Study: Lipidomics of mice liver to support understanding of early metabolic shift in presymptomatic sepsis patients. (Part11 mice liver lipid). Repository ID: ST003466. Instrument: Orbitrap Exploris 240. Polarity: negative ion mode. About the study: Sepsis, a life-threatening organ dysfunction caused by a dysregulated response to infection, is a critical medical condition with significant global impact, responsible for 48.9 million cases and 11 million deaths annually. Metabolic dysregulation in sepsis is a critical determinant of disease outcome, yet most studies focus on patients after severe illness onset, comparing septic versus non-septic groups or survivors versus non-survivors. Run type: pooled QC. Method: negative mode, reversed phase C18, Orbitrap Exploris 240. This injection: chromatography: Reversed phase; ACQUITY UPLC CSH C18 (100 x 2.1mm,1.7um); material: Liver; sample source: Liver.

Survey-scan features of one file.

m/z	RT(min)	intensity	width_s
454.134	2.18	1.5e6	7
440.889	2.18	4.3e5	58
464.163	2.18	3.9e5	5
431.032	2.18	2.9e5	5
490.111	2.19	6.0e5	7
310.931	2.20	1.8e5	16
303.233	2.21	8.9e5	4
584.078	2.21	8.1e5	3
666.005	2.21	2.3e5	4
465.207	2.21	2.1e5	4
432.161	2.21	1.9e5	3
1046.171	2.21	1.6e5	2
638.834	2.21	1.6e5	16
655.062	2.22	6.4e5	3
609.057	2.22	2.7e5	3
515.190	2.22	2.1e5	4
301.023	2.22	2.1e5	8
591.118	2.23	1.0e6	3
655.976	2.23	5.9e5	3
645.947	2.23	4.0e5	3
623.089	2.24	6.2e5	3
711.072	2.24	3.6e5	5
660.000	2.24	3.6e5	5
670.029	2.24	3.6e5	7
717.104	2.24	1.6e5	5
649.942	2.24	1.6e5	3
785.092	2.25	8.6e5	4
707.076	2.25	6.9e5	4
734.095	2.25	5.9e5	4
805.993	2.25	5.1e5	4
299.002	2.25	2.6e5	7
681.096	2.27	3.3e5	4
797.962	2.27	3.2e5	5
795.964	2.27	2.4e5	4
219.845	2.27	2.3e5	6
759.073	2.27	2.3e5	4
683.058	2.28	1.2e6	3
256.955	2.28	8.1e5	9
672.004	2.28	2.6e5	3
341.049	2.28	2.5e5	7
674.004	2.28	2.3e5	3
663.974	2.28	2.2e5	3
447.064	2.29	1.1e6	5
573.089	2.29	2.0e5	4
627.118	2.29	1.7e5	2
589.975	2.32	1.5e6	3
591.137	2.32	7.9e5	5
645.073	2.32	7.1e5	3
948.197	2.33	1.5e6	3
606.038	2.33	1.4e6	7
418.072	2.33	1.2e6	5
627.068	2.33	1.0e6	5
551.011	2.33	7.1e5	6
608.985	2.33	6.3e5	3
590.064	2.33	4.4e5	4
371.065	2.34	1.5e6	5
203.074	2.34	1.5e6	5
201.071	2.34	1.4e6	5
544.039	2.34	1.3e6	5
947.197	2.34	1.3e6	5
227.492	2.34	8.3e5	4
743.138	2.34	5.6e5	4
561.040	2.34	5.2e5	5
623.001	2.34	4.9e5	6
419.068	2.34	4.2e5	5
533.117	2.36	1.4e6	6
551.147	2.36	5.8e5	5
600.004	2.36	5.0e5	7
227.495	2.36	4.7e5	5
313.079	2.37	4.9e5	5
440.074	2.39	3.6e5	3
785.092	2.40	1.1e6	3
521.083	2.40	5.6e5	3
568.089	2.40	4.7e5	3
408.161	2.40	3.1e5	3
707.076	2.41	9.5e5	3
445.084	2.41	8.4e5	9
642.015	2.41	7.2e5	4
857.325	2.41	4.8e5	3
734.095	2.41	3.1e5	3
807.990	2.41	1.8e5	3
595.095	2.42	1.6e6	4
787.065	2.42	1.4e6	4
373.045	2.42	9.6e5	5
631.986	2.42	7.9e5	3
670.028	2.42	7.3e5	5
571.111	2.42	5.5e5	3
711.071	2.42	5.0e5	4
680.056	2.42	3.1e5	3
795.964	2.42	3.1e5	2
637.143	2.42	3.0e5	3
623.955	2.42	2.5e5	4
635.980	2.42	2.3e5	3
652.044	2.42	2.2e5	3
621.957	2.42	2.0e5	3
683.057	2.42	1.9e5	3
759.074	2.42	1.7e5	3
659.999	2.44	6.2e5	4
663.996	2.44	2.3e5	3
607.060	2.45	1.8e5	3
547.092	2.50	6.5e5	4
681.096	2.53	2.2e5	5
711.071	2.54	4.9e5	8
615.955	2.58	2.0e5	5
579.063	2.59	2.3e5	3
625.984	2.59	1.7e5	4
547.092	2.62	4.6e5	5
671.099	2.66	3.6e5	5
465.304	2.68	4.1e5	5
757.074	2.75	2.0e5	5
219.845	2.77	3.1e5	27
221.025	2.77	3.1e5	27
547.092	2.77	2.5e5	4
670.028	2.79	5.9e5	5
659.999	2.79	3.1e5	6
680.057	2.79	2.3e5	5
221.842	2.80	2.3e5	25
445.085	2.80	1.7e5	5
210.950	2.81	1.0e6	27
256.955	2.81	9.0e5	28
341.049	2.81	3.3e5	27
299.002	2.81	2.8e5	27
228.960	2.81	1.6e5	26
493.242	2.82	3.6e5	27
711.070	2.84	2.8e5	4
740.012	2.86	2.6e5	3
737.016	2.87	1.2e6	9
738.014	2.87	1.0e6	9
747.046	2.87	7.4e5	10
771.992	2.87	4.5e5	8
698.128	2.87	4.0e5	9
757.027	2.87	3.7e5	2
508.876	2.87	2.2e5	6
735.019	2.89	1.3e6	9
754.077	2.89	1.0e6	10
1276.223	2.89	7.9e5	7
507.121	2.89	6.2e5	12
462.116	2.89	4.3e5	2
700.125	2.89	3.8e5	8
311.169	2.89	2.6e5	3
1272.224	2.90	1.3e6	7
1311.200	2.90	1.0e6	7
203.074	2.90	9.4e5	5
650.126	2.90	6.8e5	8
288.936	2.90	6.0e5	22
770.037	2.90	4.4e5	5
502.859	2.90	3.6e5	10
509.118	2.90	3.5e5	3
769.995	2.90	3.2e5	8
317.071	2.91	1.4e6	5
1309.202	2.91	1.1e6	8
753.044	2.91	7.7e5	5
634.153	2.91	6.0e5	3
771.038	2.91	5.3e5	6
748.043	2.91	5.2e5	10
689.138	2.91	5.2e5	6
285.065	2.91	4.7e5	5
769.129	2.91	4.2e5	8
672.150	2.91	3.6e5	8
699.049	2.91	3.4e5	7
827.085	2.91	2.8e5	6
635.150	2.92	1.6e6	5
433.103	2.92	1.3e6	4
359.083	2.92	9.1e5	4
730.120	2.92	8.9e5	8
680.159	2.92	7.1e5	6
315.057	2.92	6.7e5	3
768.039	2.92	5.3e5	5
227.495	2.92	4.4e5	5
769.038	2.92	4.2e5	6
723.107	2.92	3.9e5	5
339.075	2.92	3.8e5	3
434.872	2.92	3.6e5	23
772.992	2.92	3.4e5	8
778.103	2.92	3.4e5	8
418.894	2.92	3.2e5	6
701.122	2.92	2.9e5	8
201.071	2.93	1.1e6	5
709.078	2.93	7.4e5	5
440.889	2.93	6.3e5	14
749.044	2.93	4.8e5	7
739.013	2.93	4.7e5	8
752.044	2.93	4.2e5	5
691.136	2.93	4.1e5	6
1308.202	2.94	9.3e5	7
699.124	2.94	7.0e5	8
793.110	2.94	6.3e5	10
739.083	2.94	6.2e5	6
741.135	2.94	5.2e5	8
581.140	2.94	5.2e5	3
794.030	2.94	4.2e5	10
1273.226	2.95	1.5e6	7
775.105	2.95	1.4e6	8
1310.201	2.95	1.4e6	7
738.082	2.95	7.9e5	6
310.931	2.95	3.2e5	46
697.127	2.96	5.8e5	9
796.026	2.96	4.5e5	5
657.067	2.96	3.9e5	5
781.037	2.96	2.1e5	7
